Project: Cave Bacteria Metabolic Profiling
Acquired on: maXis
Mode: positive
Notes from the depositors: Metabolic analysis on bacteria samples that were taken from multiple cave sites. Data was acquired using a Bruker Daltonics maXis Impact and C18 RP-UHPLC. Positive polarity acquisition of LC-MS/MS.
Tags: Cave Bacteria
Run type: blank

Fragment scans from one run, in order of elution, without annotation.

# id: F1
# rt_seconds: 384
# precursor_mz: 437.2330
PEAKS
140.0707 = 8, 158.0833 = 12, 165.0336 = 9, 168.0993 = 9, 172.0995 = 16, 172.9899 = 10, 177.0533 = 10, 177.1242 = 10
181.1228 = 13, 182.0442 = 12, 206.9653 = 9, 213.1100 = 12, 214.2432 = 12, 215.0412 = 11, 219.1827 = 8, 225.1050 = 8
227.1436 = 11, 229.2636 = 8, 260.0546 = 8, 280.1059 = 9, 295.2221 = 9, 296.1005 = 10, 299.2730 = 9, 305.2169 = 10
333.2575 = 11, 358.1417 = 10, 369.2347 = 11, 375.3624 = 9, 379.9943 = 8, 381.1925 = 9, 389.2529 = 11, 401.2585 = 10
416.9461 = 10, 417.2831 = 14, 418.4574 = 11, 437.2348 = 100

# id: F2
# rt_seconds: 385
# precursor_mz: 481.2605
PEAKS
100.0379 = 8, 148.9830 = 6, 167.1112 = 7, 172.0979 = 15, 178.0594 = 8, 186.1218 = 10, 197.1249 = 7, 223.0193 = 8
224.1042 = 7, 227.0359 = 6, 233.1537 = 8, 242.9491 = 7, 248.8936 = 6, 254.1019 = 7, 272.1851 = 10, 274.1036 = 8
275.1621 = 9, 284.1426 = 7, 293.1936 = 8, 299.1631 = 6, 313.1266 = 6, 319.2165 = 7, 321.1479 = 7, 324.1543 = 7
328.2723 = 8, 339.1507 = 7, 339.1915 = 7, 349.8244 = 8, 354.8766 = 7, 389.8180 = 6, 392.1528 = 8, 417.2549 = 7
426.1741 = 8, 436.2541 = 8, 479.2468 = 7, 481.2621 = 100

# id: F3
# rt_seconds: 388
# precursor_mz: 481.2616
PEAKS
101.0564 = 5, 109.1038 = 5, 152.0537 = 6, 155.0836 = 6, 158.0809 = 5, 172.0930 = 11, 177.0952 = 10, 185.0200 = 5
187.1132 = 6, 207.1256 = 5, 212.9389 = 5, 214.0019 = 5, 227.1198 = 5, 245.0761 = 6, 253.1610 = 6, 268.1402 = 5
281.7953 = 5, 294.2531 = 5, 301.1330 = 5, 302.1411 = 5, 319.1597 = 7, 321.2299 = 5, 339.2538 = 6, 344.2292 = 6
367.9818 = 5, 371.3374 = 5, 407.8244 = 6, 421.4354 = 5, 429.2533 = 5, 433.2905 = 5, 434.2058 = 5, 476.1891 = 5
479.1607 = 5, 479.2254 = 6, 479.4261 = 5, 481.2615 = 100

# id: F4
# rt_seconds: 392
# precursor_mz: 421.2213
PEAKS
59.0134 = 7, 94.8580 = 9, 108.0475 = 9, 120.9907 = 8, 146.9065 = 8, 146.9799 = 15, 162.9032 = 8, 162.9971 = 7
163.1443 = 8, 165.0899 = 7, 171.9849 = 7, 172.0944 = 7, 179.1669 = 9, 184.9362 = 8, 207.0999 = 8, 209.1088 = 10
238.7475 = 8, 244.8491 = 7, 249.1101 = 7, 250.0930 = 7, 254.1045 = 9, 267.1224 = 8, 272.8152 = 8, 291.1618 = 8
295.1746 = 7, 309.0038 = 7, 322.1498 = 8, 326.0468 = 7, 349.2374 = 7, 356.2260 = 7, 357.3074 = 9, 362.2390 = 7
363.2082 = 8, 366.1539 = 7, 403.3800 = 8, 421.2206 = 100

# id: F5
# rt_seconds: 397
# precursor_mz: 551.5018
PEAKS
95.0880 = 24, 97.1033 = 11, 109.0984 = 14, 123.1175 = 32, 136.1022 = 11, 136.1184 = 12, 151.1603 = 17, 158.0633 = 11
169.0465 = 10, 172.0943 = 14, 173.0968 = 10, 182.1086 = 11, 184.8890 = 11, 207.2125 = 12, 214.0542 = 10, 249.1131 = 11
254.0968 = 12, 265.2413 = 10, 269.1208 = 11, 275.1938 = 13, 277.2127 = 25, 301.1412 = 16, 306.1137 = 10, 314.2144 = 12
332.7244 = 15, 355.1425 = 10, 375.2471 = 10, 419.3201 = 12, 433.2863 = 11, 445.2345 = 11, 481.2515 = 11, 482.2593 = 10
490.9766 = 11, 509.0982 = 10, 512.9942 = 11, 551.5042 = 100

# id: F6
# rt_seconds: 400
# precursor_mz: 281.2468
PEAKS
60.0518 = 8, 95.0857 = 9, 97.0662 = 8, 109.0998 = 15, 111.0833 = 10, 121.0298 = 9, 121.1013 = 7, 122.0311 = 14
123.1144 = 7, 126.9799 = 7, 135.1155 = 16, 137.0968 = 8, 139.1103 = 6, 149.0235 = 100, 149.0855 = 8, 150.0270 = 16
151.0274 = 7, 158.0963 = 6, 163.1480 = 8, 167.9966 = 7, 180.1106 = 6, 186.1178 = 8, 190.8720 = 8, 191.1429 = 7
199.1510 = 7, 203.8774 = 6, 208.2059 = 10, 209.1880 = 9, 210.0974 = 7, 213.8947 = 7, 218.8684 = 8, 219.1214 = 9
225.1264 = 9, 237.1748 = 6, 240.2799 = 7, 263.2287 = 6

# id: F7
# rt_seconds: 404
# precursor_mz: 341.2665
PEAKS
95.0846 = 8, 105.0335 = 8, 107.0867 = 8, 109.1017 = 18, 119.0938 = 10, 131.0869 = 11, 133.1134 = 10, 135.1156 = 9
145.1003 = 11, 146.1053 = 10, 149.1315 = 9, 161.0968 = 10, 167.1189 = 7, 173.1234 = 9, 177.1667 = 13, 189.1637 = 11
193.1109 = 12, 194.1002 = 10, 197.1306 = 11, 208.1253 = 11, 225.1649 = 8, 235.1431 = 10, 235.1736 = 10, 246.1572 = 9
253.2529 = 9, 255.2211 = 13, 263.1736 = 7, 284.2211 = 12, 295.2224 = 8, 298.3009 = 7, 302.1757 = 9, 323.3055 = 7
338.2843 = 9, 339.1965 = 8, 339.3088 = 9, 341.2666 = 100

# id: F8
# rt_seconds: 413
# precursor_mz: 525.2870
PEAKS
105.0396 = 9, 108.0826 = 7, 133.1065 = 9, 138.1016 = 9, 147.1114 = 12, 151.1189 = 7, 162.8982 = 7, 172.0961 = 9
197.1278 = 7, 204.0248 = 9, 213.1131 = 9, 215.0880 = 7, 233.0780 = 11, 243.1289 = 9, 244.8428 = 9, 249.1101 = 7
271.1269 = 8, 308.1692 = 8, 321.2692 = 11, 327.2720 = 7, 332.1990 = 7, 365.1277 = 9, 374.0660 = 8, 377.1750 = 9
384.2690 = 8, 441.2924 = 9, 457.3242 = 7, 466.2390 = 8, 477.4480 = 9, 482.3076 = 7, 506.4244 = 7, 511.4244 = 10
522.5920 = 11, 523.4611 = 10, 523.5950 = 13, 525.2881 = 100

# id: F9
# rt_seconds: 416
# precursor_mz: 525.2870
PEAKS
109.0996 = 8, 111.0789 = 8, 125.0584 = 11, 137.1292 = 9, 139.0586 = 7, 146.9089 = 9, 149.1290 = 8, 158.9593 = 8
162.9159 = 9, 169.1008 = 9, 184.8881 = 16, 193.0961 = 9, 194.1417 = 9, 226.0665 = 9, 233.1447 = 8, 235.1583 = 9
240.0756 = 7, 242.8500 = 7, 252.8701 = 10, 254.1044 = 10, 303.2720 = 9, 306.1242 = 7, 319.2556 = 9, 347.3342 = 7
365.3555 = 11, 386.2219 = 9, 389.2884 = 9, 425.2882 = 7, 436.2811 = 8, 439.8403 = 10, 478.3344 = 7, 499.2078 = 8
522.5714 = 12, 523.2811 = 10, 523.5970 = 13, 525.2853 = 100

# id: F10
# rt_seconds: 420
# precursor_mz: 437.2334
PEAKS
109.1012 = 10, 123.0812 = 9, 137.1362 = 7, 142.0610 = 7, 151.1498 = 8, 153.0751 = 10, 164.0800 = 9, 176.0044 = 7
183.9805 = 9, 184.8856 = 17, 185.8863 = 9, 207.8186 = 9, 233.0658 = 8, 235.1705 = 10, 242.2804 = 10, 244.9828 = 7
252.8923 = 10, 261.2101 = 7, 267.1025 = 7, 271.1694 = 7, 285.1925 = 7, 291.2975 = 9, 295.1985 = 10, 296.1931 = 9
305.2727 = 7, 317.2521 = 9, 323.8253 = 8, 325.2361 = 8, 347.7790 = 7, 372.1615 = 8, 393.4017 = 9, 394.1630 = 9
395.0554 = 11, 411.2752 = 8, 414.9195 = 7, 437.2343 = 100

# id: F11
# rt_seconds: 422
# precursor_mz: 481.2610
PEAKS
109.1056 = 6, 125.1006 = 6, 137.0616 = 7, 152.1518 = 6, 169.1448 = 5, 184.8929 = 6, 186.1112 = 12, 190.9998 = 5
193.0077 = 5, 201.7878 = 6, 219.2711 = 5, 250.1496 = 5, 254.0949 = 5, 258.1957 = 7, 265.1442 = 6, 288.9375 = 5
293.1800 = 6, 315.1665 = 5, 340.4007 = 5, 341.2043 = 5, 345.1740 = 5, 360.1611 = 6, 367.2729 = 6, 373.4011 = 5
375.2009 = 5, 379.2276 = 5, 393.1887 = 5, 412.2835 = 6, 435.2713 = 5, 447.9483 = 7, 453.3073 = 5, 461.2518 = 6
478.2952 = 5, 479.3304 = 6, 479.4044 = 6, 481.2618 = 100

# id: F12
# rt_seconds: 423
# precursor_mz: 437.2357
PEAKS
111.0726 = 6, 115.0525 = 9, 141.0228 = 8, 151.1115 = 7, 158.0884 = 7, 159.1173 = 9, 162.8184 = 6, 184.8911 = 16
185.8889 = 6, 199.1507 = 7, 202.1325 = 8, 214.1852 = 8, 217.1950 = 6, 221.1058 = 7, 230.9856 = 7, 237.2785 = 7
240.0793 = 9, 241.0258 = 6, 242.2803 = 6, 252.8758 = 8, 253.2370 = 7, 254.9036 = 8, 255.1067 = 7, 268.1207 = 6
285.1018 = 8, 315.2089 = 6, 331.7136 = 6, 343.1716 = 6, 348.2573 = 7, 353.1375 = 7, 364.2696 = 10, 387.3142 = 6
390.1949 = 9, 397.0967 = 7, 404.0749 = 7, 437.2363 = 100

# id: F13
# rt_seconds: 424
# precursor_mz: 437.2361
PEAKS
95.0837 = 11, 128.0796 = 8, 133.1064 = 8, 137.1337 = 7, 153.1316 = 8, 155.1008 = 8, 172.1178 = 7, 174.0477 = 7
177.0925 = 8, 179.0315 = 7, 180.9757 = 7, 183.0863 = 9, 184.8873 = 29, 185.8861 = 7, 193.1513 = 11, 231.1003 = 9
242.2864 = 7, 247.2373 = 8, 252.8793 = 9, 267.1125 = 6, 268.1140 = 6, 272.1521 = 6, 305.1753 = 9, 325.2288 = 7
347.2562 = 9, 361.3654 = 7, 365.2413 = 10, 390.3439 = 8, 393.2280 = 8, 394.1588 = 7, 419.3851 = 9, 435.2235 = 10
435.2632 = 8, 435.3035 = 10, 435.3489 = 8, 437.2329 = 100

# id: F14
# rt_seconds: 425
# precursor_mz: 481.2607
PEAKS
110.0630 = 6, 121.1196 = 4, 137.0965 = 6, 154.0184 = 5, 158.0883 = 6, 172.0956 = 4, 173.0971 = 6, 182.8954 = 5
184.8888 = 14, 195.9961 = 5, 245.1165 = 5, 249.2197 = 6, 251.0526 = 5, 252.8827 = 4, 284.8181 = 8, 286.9406 = 5
307.2589 = 5, 316.3108 = 6, 343.2131 = 6, 344.2180 = 5, 345.6763 = 5, 347.8026 = 5, 348.3053 = 5, 348.8175 = 5
349.3077 = 5, 374.8274 = 5, 382.0624 = 5, 390.2340 = 6, 393.3147 = 6, 402.2307 = 6, 427.9814 = 8, 436.2165 = 5
453.1251 = 5, 478.3037 = 5, 479.3442 = 5, 481.2603 = 100

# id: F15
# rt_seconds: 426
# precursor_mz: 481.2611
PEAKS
96.0776 = 7, 133.0651 = 6, 133.1018 = 6, 140.0730 = 8, 155.0117 = 9, 162.9082 = 8, 172.0955 = 7, 177.1216 = 8
184.8895 = 10, 220.9816 = 8, 226.9520 = 7, 252.8858 = 6, 254.8876 = 6, 255.2272 = 7, 258.1285 = 6, 268.1075 = 6
275.0884 = 7, 284.8097 = 8, 285.8120 = 7, 291.1921 = 7, 293.1628 = 7, 298.8192 = 7, 301.1087 = 7, 315.1911 = 5
327.1351 = 6, 333.1740 = 7, 346.7785 = 6, 368.7676 = 7, 412.2874 = 6, 416.4106 = 7, 434.3502 = 5, 436.3452 = 7
445.4148 = 5, 478.3297 = 7, 478.3694 = 7, 481.2609 = 100

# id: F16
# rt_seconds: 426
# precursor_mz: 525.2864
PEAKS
121.1052 = 5, 167.0597 = 6, 172.0969 = 6, 184.8891 = 27, 185.8909 = 11, 190.9173 = 6, 199.0300 = 7, 203.1454 = 7
226.1053 = 6, 240.1346 = 5, 241.8874 = 7, 243.0977 = 6, 249.1475 = 6, 249.2542 = 6, 252.8751 = 9, 284.8167 = 6
299.9715 = 6, 301.0190 = 7, 305.3211 = 6, 310.8898 = 5, 320.8629 = 5, 329.1119 = 5, 332.1009 = 5, 341.2372 = 6
343.2340 = 6, 385.2785 = 5, 387.2475 = 5, 430.2544 = 5, 431.4056 = 7, 441.8685 = 5, 461.4096 = 6, 510.4041 = 6
523.2810 = 6, 523.3378 = 6, 523.3722 = 6, 525.2873 = 100

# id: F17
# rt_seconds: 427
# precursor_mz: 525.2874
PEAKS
96.0933 = 10, 117.0698 = 12, 149.1484 = 11, 163.0047 = 11, 172.0918 = 12, 172.9874 = 11, 180.1797 = 11, 184.8874 = 46
185.8916 = 10, 189.0515 = 13, 190.9065 = 10, 193.9340 = 10, 226.9461 = 10, 247.1030 = 17, 252.8754 = 18, 256.1332 = 10
258.2660 = 12, 266.8950 = 11, 277.8683 = 17, 284.8251 = 11, 301.0916 = 10, 323.2066 = 14, 339.1403 = 10, 346.7997 = 23
359.2036 = 11, 366.1880 = 10, 381.3325 = 11, 389.2962 = 11, 456.6909 = 13, 474.9450 = 13, 485.4003 = 13, 521.4072 = 10
522.6011 = 18, 523.3472 = 14, 523.6028 = 10, 525.2877 = 100

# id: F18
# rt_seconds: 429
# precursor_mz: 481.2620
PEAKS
90.9761 = 9, 135.0006 = 6, 137.1291 = 5, 141.0653 = 7, 158.0759 = 6, 162.9057 = 6, 166.1694 = 7, 172.0962 = 9
179.9823 = 7, 186.1066 = 6, 213.1130 = 9, 215.0092 = 7, 261.1490 = 5, 266.9957 = 7, 276.1611 = 7, 283.2119 = 6
283.8077 = 7, 283.8445 = 7, 296.8057 = 7, 301.1408 = 7, 311.1108 = 7, 317.1741 = 6, 320.2046 = 6, 335.2237 = 6
343.2141 = 11, 392.3260 = 6, 404.7744 = 6, 415.2838 = 6, 419.2632 = 6, 433.3199 = 6, 435.3761 = 6, 435.4116 = 6
437.2510 = 7, 478.3226 = 6, 479.2393 = 10, 481.2606 = 100

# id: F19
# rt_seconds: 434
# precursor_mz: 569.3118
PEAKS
90.9741 = 8, 107.9647 = 9, 158.9668 = 9, 182.8927 = 8, 184.8882 = 24, 185.8888 = 7, 186.8821 = 8, 189.1717 = 7
220.8663 = 10, 226.8741 = 7, 226.9370 = 7, 226.9648 = 10, 227.8872 = 11, 242.8436 = 7, 291.1175 = 8, 325.8061 = 10
327.2789 = 7, 339.1144 = 11, 344.2180 = 8, 347.7887 = 9, 349.1813 = 8, 377.0589 = 8, 390.2104 = 7, 395.4345 = 9
401.2984 = 9, 403.0803 = 11, 407.1011 = 8, 409.8289 = 7, 425.7226 = 7, 509.4658 = 11, 525.3770 = 9, 553.3413 = 7
556.8304 = 7, 561.7994 = 10, 567.3098 = 20, 569.3127 = 100

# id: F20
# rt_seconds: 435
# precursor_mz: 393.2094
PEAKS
45.9083 = 13, 121.0256 = 11, 125.9870 = 8, 142.9936 = 7, 149.0195 = 10, 155.0439 = 9, 168.1225 = 12, 172.0975 = 9
172.9906 = 9, 178.0090 = 7, 180.0596 = 9, 182.0952 = 14, 184.8878 = 16, 185.0064 = 9, 185.8889 = 21, 186.1131 = 11
191.0272 = 9, 194.0862 = 9, 214.9043 = 8, 217.9016 = 7, 221.0969 = 9, 242.8685 = 10, 251.2952 = 10, 267.0963 = 9
288.1844 = 10, 298.7781 = 8, 305.2205 = 8, 305.2517 = 8, 307.1544 = 8, 307.1927 = 11, 343.2525 = 11, 348.3314 = 8
349.1889 = 9, 391.2832 = 8, 391.3619 = 15, 393.2061 = 100

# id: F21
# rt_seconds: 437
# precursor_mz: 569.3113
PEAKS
90.9780 = 14, 117.0892 = 8, 172.0945 = 7, 174.0400 = 6, 184.8878 = 15, 185.0850 = 8, 206.0343 = 7, 223.1264 = 6
225.0993 = 6, 226.9476 = 16, 228.8788 = 9, 244.8616 = 6, 252.8892 = 6, 259.0461 = 6, 294.0385 = 7, 296.8676 = 7
299.9821 = 6, 301.2056 = 7, 302.8707 = 6, 312.3358 = 6, 322.7995 = 9, 344.8027 = 10, 382.8130 = 6, 386.7943 = 6
427.3077 = 6, 437.1890 = 8, 446.7083 = 8, 459.1711 = 8, 461.7047 = 8, 465.0294 = 8, 474.8326 = 7, 483.2861 = 6
525.3594 = 9, 549.1276 = 7, 567.3134 = 11, 569.3140 = 100

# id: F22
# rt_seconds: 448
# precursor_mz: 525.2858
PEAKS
101.0565 = 5, 129.1030 = 5, 130.0829 = 6, 162.9070 = 6, 172.0944 = 10, 182.8974 = 7, 184.8864 = 10, 184.9155 = 5
193.1901 = 5, 195.1012 = 7, 202.9586 = 5, 227.0150 = 5, 234.9237 = 5, 252.9239 = 6, 257.9275 = 5, 278.9197 = 6
283.0648 = 5, 283.2655 = 6, 297.8272 = 10, 298.0640 = 5, 298.9157 = 5, 303.1024 = 5, 308.0715 = 6, 313.0528 = 5
321.0162 = 5, 322.1997 = 5, 331.0298 = 5, 340.8117 = 6, 355.3112 = 5, 389.7985 = 5, 399.4810 = 5, 415.6648 = 6
447.5236 = 5, 450.8265 = 6, 523.4636 = 5, 525.2869 = 100

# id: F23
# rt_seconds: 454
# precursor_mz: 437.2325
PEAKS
90.8943 = 10, 98.9155 = 7, 115.9601 = 8, 121.0997 = 7, 148.9805 = 7, 160.0811 = 8, 178.9726 = 6, 184.8846 = 10
191.9923 = 8, 197.0630 = 9, 198.9847 = 8, 206.8419 = 7, 212.0893 = 8, 226.0569 = 8, 233.0345 = 8, 243.0321 = 7
248.9839 = 9, 251.0111 = 9, 254.8854 = 9, 255.8336 = 7, 265.1694 = 7, 270.8316 = 7, 274.9625 = 6, 279.2675 = 8
285.7962 = 6, 296.8906 = 7, 305.8243 = 6, 315.1621 = 10, 324.0032 = 8, 339.8206 = 8, 364.1245 = 8, 371.1870 = 7
375.1768 = 8, 407.1604 = 6, 432.2266 = 6, 437.2334 = 100

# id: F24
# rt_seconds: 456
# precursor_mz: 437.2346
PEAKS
128.9491 = 7, 135.0049 = 10, 141.0201 = 8, 158.9690 = 9, 159.9404 = 9, 159.9856 = 7, 165.0844 = 6, 175.0033 = 9
184.8853 = 17, 188.1393 = 7, 197.1300 = 7, 209.1067 = 8, 215.0612 = 8, 222.0729 = 6, 226.9485 = 7, 240.0801 = 9
249.1785 = 6, 252.8790 = 6, 254.8768 = 6, 271.0280 = 7, 288.7983 = 8, 306.8229 = 8, 309.0693 = 10, 320.9833 = 7
334.8409 = 6, 336.7350 = 6, 348.0858 = 8, 396.7828 = 6, 397.1987 = 9, 398.7969 = 8, 399.7780 = 7, 435.2278 = 7
435.2403 = 6, 435.2582 = 6, 435.3442 = 6, 437.2340 = 100

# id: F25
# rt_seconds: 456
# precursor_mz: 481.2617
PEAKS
149.0218 = 6, 172.0977 = 6, 172.1226 = 8, 174.9980 = 6, 184.8861 = 24, 185.9021 = 6, 185.9780 = 6, 186.8845 = 7
208.9371 = 5, 235.1151 = 10, 241.0499 = 6, 244.9884 = 5, 246.0848 = 5, 248.8742 = 8, 252.8727 = 6, 254.0626 = 5
254.1038 = 8, 265.1371 = 6, 266.1285 = 5, 272.1516 = 7, 286.8491 = 6, 290.8897 = 5, 291.8432 = 6, 304.1616 = 6
311.1381 = 8, 316.9716 = 5, 325.7876 = 5, 340.9980 = 7, 347.1482 = 5, 368.9044 = 7, 413.1185 = 6, 435.1991 = 6
437.0339 = 5, 478.2854 = 6, 479.1726 = 5, 481.2615 = 100

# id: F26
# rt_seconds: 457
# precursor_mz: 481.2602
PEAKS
96.0891 = 6, 99.9701 = 6, 130.0870 = 5, 158.0849 = 7, 162.1273 = 7, 162.9992 = 5, 171.1200 = 5, 173.1020 = 7
174.1339 = 9, 176.0356 = 5, 184.8789 = 5, 211.0918 = 5, 213.7659 = 7, 221.1318 = 7, 241.0622 = 5, 242.8710 = 6
247.0836 = 5, 249.1564 = 5, 254.1038 = 5, 254.1386 = 7, 256.0117 = 7, 259.0837 = 5, 269.8674 = 9, 279.1129 = 7
289.0280 = 5, 296.8958 = 5, 309.2895 = 7, 356.9983 = 5, 363.1125 = 6, 365.7764 = 5, 381.2772 = 7, 382.9519 = 5
417.2985 = 5, 437.3331 = 5, 455.8702 = 8, 481.2596 = 100

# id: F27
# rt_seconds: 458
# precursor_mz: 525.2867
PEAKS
125.1381 = 7, 167.0825 = 6, 170.9692 = 6, 178.9300 = 7, 182.8923 = 6, 184.8884 = 11, 185.0195 = 7, 185.8939 = 10
186.8899 = 8, 190.9004 = 7, 198.0940 = 6, 203.9617 = 7, 209.1296 = 7, 213.0806 = 7, 220.8570 = 7, 234.9504 = 9
241.1146 = 8, 248.0876 = 9, 253.8947 = 9, 254.8775 = 9, 264.2316 = 7, 284.8125 = 7, 297.0996 = 6, 314.1114 = 8
342.7584 = 7, 348.0116 = 7, 348.8130 = 6, 375.8163 = 9, 377.1508 = 7, 412.4440 = 7, 419.9828 = 7, 421.8261 = 9
422.8760 = 7, 425.3035 = 8, 477.7985 = 6, 525.2861 = 100

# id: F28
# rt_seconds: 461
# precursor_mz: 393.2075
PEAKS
59.0803 = 13, 97.9589 = 11, 114.9689 = 10, 116.9683 = 10, 131.0499 = 12, 137.0611 = 10, 142.9931 = 14, 147.0481 = 13
149.0432 = 19, 154.9741 = 11, 160.8893 = 16, 172.0954 = 12, 173.0991 = 14, 177.9978 = 14, 181.1008 = 14, 182.1026 = 11
184.8833 = 21, 185.1004 = 10, 187.1071 = 10, 191.0151 = 14, 196.1152 = 10, 227.1010 = 10, 250.8912 = 10, 257.0844 = 11
283.9439 = 10, 303.2674 = 11, 305.2139 = 10, 308.1501 = 11, 309.1493 = 12, 363.2901 = 11, 371.8342 = 10, 377.7026 = 10
391.3004 = 17, 391.3998 = 11, 391.6909 = 11, 393.2058 = 100

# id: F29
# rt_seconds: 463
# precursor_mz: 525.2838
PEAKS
107.9686 = 7, 119.0131 = 9, 136.0739 = 6, 139.1051 = 7, 147.0000 = 6, 148.9829 = 6, 158.0753 = 7, 172.0992 = 8
177.1185 = 7, 184.8860 = 17, 196.0819 = 6, 211.1436 = 7, 217.1387 = 7, 228.1087 = 7, 252.9325 = 7, 252.9705 = 7
288.1498 = 9, 295.1121 = 5, 308.8175 = 6, 323.0198 = 6, 325.8734 = 7, 332.1870 = 6, 333.1078 = 7, 370.8882 = 6
382.7961 = 9, 386.0426 = 7, 400.8355 = 6, 405.3092 = 9, 423.2724 = 7, 431.7224 = 6, 442.2100 = 14, 461.8012 = 6
465.8683 = 6, 468.2310 = 8, 523.2318 = 7, 525.2891 = 100

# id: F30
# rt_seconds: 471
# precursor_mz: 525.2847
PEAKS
105.0353 = 10, 117.9574 = 10, 191.0819 = 10, 193.0323 = 9, 200.9948 = 9, 208.0733 = 10, 208.1364 = 10, 222.2034 = 15
230.9399 = 12, 238.9099 = 10, 243.2090 = 9, 290.9001 = 9, 292.8256 = 9, 305.0464 = 11, 323.2151 = 9, 331.0472 = 11
351.8792 = 13, 361.8072 = 9, 363.2795 = 9, 372.0765 = 9, 377.7304 = 10, 399.8061 = 9, 417.8513 = 11, 420.1665 = 9
429.7263 = 11, 429.8911 = 10, 430.3694 = 11, 431.1367 = 10, 448.2126 = 10, 454.0178 = 15, 458.2420 = 9, 484.5050 = 10
508.0798 = 10, 508.7791 = 11, 511.6020 = 9, 525.2861 = 100

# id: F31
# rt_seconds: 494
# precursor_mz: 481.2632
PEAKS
105.0358 = 12, 154.8935 = 10, 156.8906 = 17, 158.0878 = 12, 174.9017 = 10, 176.9000 = 13, 182.8987 = 10, 185.1584 = 10
214.9192 = 20, 216.9526 = 9, 230.8879 = 18, 244.1690 = 15, 246.8587 = 10, 248.8981 = 11, 256.9010 = 10, 264.8603 = 9
266.8600 = 10, 275.1652 = 10, 276.9553 = 9, 282.8819 = 10, 297.0575 = 15, 303.1725 = 10, 329.4052 = 9, 346.0213 = 10
346.3912 = 10, 366.8322 = 10, 382.8373 = 11, 390.9464 = 10, 407.3914 = 10, 407.8007 = 10, 424.2857 = 10, 429.8725 = 11
445.8653 = 10, 456.7942 = 12, 477.1303 = 10, 481.2609 = 100

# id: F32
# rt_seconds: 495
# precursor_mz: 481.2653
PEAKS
116.9797 = 10, 131.9329 = 9, 155.0840 = 9, 169.9812 = 9, 181.0323 = 9, 186.9269 = 21, 188.9291 = 9, 190.0728 = 9
202.8955 = 9, 214.9197 = 18, 218.9121 = 9, 224.9339 = 9, 244.8620 = 9, 248.8992 = 17, 263.8711 = 9, 286.8547 = 9
290.9623 = 9, 315.0500 = 9, 317.3732 = 9, 331.2765 = 11, 342.0466 = 9, 349.9592 = 9, 368.1277 = 9, 374.9093 = 9
385.9276 = 9, 389.8190 = 10, 394.9812 = 9, 399.7521 = 9, 413.3993 = 9, 419.8831 = 9, 421.3548 = 9, 425.5147 = 9
443.4967 = 9, 447.7096 = 9, 471.4566 = 11, 481.2605 = 100

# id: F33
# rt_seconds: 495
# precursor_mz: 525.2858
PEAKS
160.9268 = 11, 160.9609 = 10, 183.8354 = 10, 214.9161 = 20, 221.1270 = 11, 230.8870 = 13, 232.9289 = 15, 242.2438 = 12
244.1316 = 10, 250.9368 = 28, 276.9618 = 11, 282.8871 = 12, 314.1729 = 13, 323.3218 = 11, 333.3129 = 12, 337.8428 = 11
338.8410 = 11, 361.2379 = 10, 380.7824 = 18, 382.9071 = 11, 385.2328 = 11, 391.7878 = 11, 403.1334 = 12, 417.9384 = 11
418.8654 = 11, 422.3183 = 11, 432.7704 = 12, 434.9109 = 15, 441.1283 = 15, 443.7773 = 12, 445.8231 = 12, 447.2513 = 14
459.1350 = 14, 475.4445 = 11, 511.7267 = 11, 525.2863 = 100

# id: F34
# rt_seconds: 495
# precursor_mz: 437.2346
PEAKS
138.0682 = 12, 158.0838 = 14, 158.9246 = 13, 159.1277 = 14, 159.9738 = 12, 174.9010 = 25, 176.9370 = 13, 177.9909 = 18
182.1145 = 11, 194.1310 = 12, 195.1127 = 11, 198.9016 = 11, 207.1233 = 11, 214.9150 = 16, 226.9646 = 11, 227.1152 = 11
232.9362 = 23, 234.1844 = 11, 240.0829 = 13, 241.1591 = 11, 248.8968 = 16, 249.0385 = 15, 255.0470 = 12, 266.9139 = 12
282.1465 = 11, 307.9082 = 12, 312.8214 = 11, 312.9796 = 11, 314.0038 = 11, 320.8638 = 13, 331.2017 = 11, 338.4167 = 14
346.9276 = 14, 368.4329 = 11, 414.1676 = 11, 437.2365 = 100

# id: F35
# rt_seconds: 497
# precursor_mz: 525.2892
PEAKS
110.0153 = 12, 151.0458 = 11, 163.1446 = 12, 188.9152 = 22, 200.0301 = 11, 204.8920 = 11, 214.9188 = 15, 230.8924 = 11
232.9288 = 19, 238.9845 = 11, 250.9315 = 12, 261.9339 = 16, 278.1074 = 13, 292.8947 = 11, 298.0027 = 12, 300.8300 = 13
324.9428 = 14, 329.0838 = 11, 339.2873 = 11, 347.8796 = 12, 355.0083 = 11, 360.1467 = 12, 360.8071 = 11, 367.1098 = 10
373.3519 = 14, 394.8269 = 13, 397.7869 = 11, 403.1451 = 13, 416.7645 = 11, 428.8336 = 10, 440.8422 = 14, 463.7878 = 11
463.8948 = 12, 499.1110 = 11, 506.1925 = 12, 525.2908 = 100

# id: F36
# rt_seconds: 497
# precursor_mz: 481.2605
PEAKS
73.0040 = 11, 130.0876 = 14, 131.1167 = 12, 159.9209 = 12, 166.0596 = 13, 172.0983 = 14, 178.0544 = 12, 213.0438 = 11
214.9151 = 12, 220.8929 = 14, 226.1536 = 12, 230.8910 = 18, 232.9224 = 12, 233.9288 = 13, 243.9700 = 13, 258.1163 = 11
265.8844 = 12, 271.0793 = 13, 284.9144 = 11, 299.8999 = 13, 310.1444 = 11, 319.9617 = 12, 329.8415 = 12, 340.8049 = 15
352.8879 = 11, 370.7867 = 16, 394.3215 = 16, 413.9691 = 12, 418.7919 = 11, 425.1414 = 11, 425.8347 = 12, 430.2802 = 12
435.7692 = 11, 446.2888 = 12, 476.7367 = 11, 481.2623 = 100

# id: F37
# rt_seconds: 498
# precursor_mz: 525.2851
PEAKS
106.0475 = 13, 113.9785 = 14, 114.8972 = 12, 122.8698 = 14, 143.1247 = 12, 176.9370 = 13, 202.9052 = 16, 203.0270 = 14
208.0139 = 13, 214.9186 = 42, 238.9231 = 13, 243.9173 = 23, 245.0954 = 14, 249.8956 = 20, 250.9409 = 25, 254.0923 = 17
278.0578 = 13, 285.9355 = 13, 304.9296 = 20, 309.1477 = 13, 351.8396 = 12, 355.8480 = 13, 360.2676 = 15, 365.1436 = 14
371.3536 = 15, 395.9655 = 14, 413.2861 = 15, 415.9657 = 14, 418.8328 = 13, 424.2855 = 13, 451.4523 = 14, 465.8365 = 13
473.4873 = 14, 480.1980 = 13, 480.8167 = 13, 525.2917 = 100

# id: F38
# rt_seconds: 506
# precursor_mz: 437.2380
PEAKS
100.0581 = 17, 101.0547 = 16, 141.1082 = 16, 143.9893 = 17, 147.1117 = 14, 158.0827 = 26, 167.0165 = 15, 169.1375 = 15
172.0958 = 16, 181.0618 = 15, 184.0145 = 17, 185.0935 = 17, 192.0704 = 16, 194.9435 = 15, 202.0539 = 18, 210.1553 = 18
213.9182 = 15, 215.9922 = 16, 235.1223 = 16, 238.9171 = 15, 250.9872 = 16, 256.1976 = 17, 259.0147 = 15, 279.1727 = 19
288.8505 = 16, 294.8850 = 15, 309.9067 = 18, 310.8137 = 16, 312.8538 = 17, 325.9005 = 19, 327.2115 = 17, 336.9082 = 17
352.8322 = 16, 360.3281 = 17, 409.6774 = 17, 437.2356 = 100

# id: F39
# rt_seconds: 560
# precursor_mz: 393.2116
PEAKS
110.0705 = 6, 115.0934 = 4, 123.0441 = 4, 129.1080 = 4, 142.0023 = 5, 144.9332 = 4, 149.0300 = 5, 155.9741 = 4
165.0340 = 6, 171.0074 = 4, 190.1251 = 4, 205.0148 = 4, 210.1152 = 5, 229.0269 = 4, 260.8385 = 4, 269.0925 = 4
270.9969 = 4, 276.1489 = 5, 277.9406 = 4, 281.0804 = 5, 285.0850 = 11, 289.1008 = 4, 292.0929 = 5, 309.1465 = 13
311.1622 = 6, 321.1547 = 4, 324.8574 = 4, 328.0503 = 5, 329.0851 = 6, 329.1797 = 8, 330.1831 = 5, 343.3680 = 5
349.2348 = 4, 365.1972 = 4, 391.0410 = 5, 393.2111 = 100

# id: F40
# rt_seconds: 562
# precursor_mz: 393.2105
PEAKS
109.0398 = 7, 121.0414 = 7, 139.0240 = 7, 141.0044 = 7, 142.1208 = 7, 155.0916 = 7, 177.0721 = 7, 180.9630 = 7
186.0902 = 7, 195.0797 = 7, 198.0756 = 7, 207.0663 = 7, 222.1453 = 9, 237.9504 = 7, 240.1017 = 7, 255.3172 = 7
256.1469 = 7, 257.0894 = 8, 267.0753 = 18, 270.2579 = 9, 285.0357 = 9, 285.0845 = 10, 299.1367 = 7, 304.9439 = 8
306.0001 = 7, 307.1306 = 8, 309.1840 = 9, 311.1726 = 9, 325.1538 = 12, 327.1566 = 7, 329.1766 = 8, 329.8565 = 8
347.1872 = 11, 348.3476 = 8, 352.4107 = 8, 393.2106 = 100
